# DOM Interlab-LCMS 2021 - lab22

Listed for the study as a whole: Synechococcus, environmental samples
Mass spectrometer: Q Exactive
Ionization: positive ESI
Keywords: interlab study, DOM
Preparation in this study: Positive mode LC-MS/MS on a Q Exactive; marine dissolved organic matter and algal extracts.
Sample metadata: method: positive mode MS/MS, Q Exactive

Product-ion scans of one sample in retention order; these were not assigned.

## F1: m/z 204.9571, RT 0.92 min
90.9767 1.000; 186.9120 0.322; 192.1759 0.024

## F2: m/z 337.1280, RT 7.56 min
185.0963 0.451; 203.1062 0.476; 217.0862 0.512; 231.1011 0.572; 259.0963 0.660; 273.1119 0.453; 277.1061 0.604; 319.1164 0.468; 319.1535 0.584; 337.1246 1.000

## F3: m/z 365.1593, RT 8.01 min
199.0753 0.530; 227.1064 0.604; 241.1224 0.551; 245.1176 0.657; 259.1328 0.826; 287.1279 0.865; 301.1431 0.639; 319.1541 0.725; 347.1474 0.726; 365.1558 1.000

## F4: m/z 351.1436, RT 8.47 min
203.1070 0.539; 231.1016 0.529; 245.1175 0.616; 259.0962 0.503; 273.1122 0.763; 305.1383 0.590; 319.1135 0.521; 333.1335 0.676; 333.1697 0.803; 351.1410 1.000

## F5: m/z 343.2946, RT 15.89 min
56.0498 0.038; 58.0654 0.109; 282.2426 1.000; 343.2956 0.186

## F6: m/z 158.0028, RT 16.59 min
56.9650 0.053; 57.0701 0.044; 78.9970 0.054; 97.0076 0.364; 102.0913 0.197; 106.9919 0.245; 125.0025 1.000; 148.0184 0.069
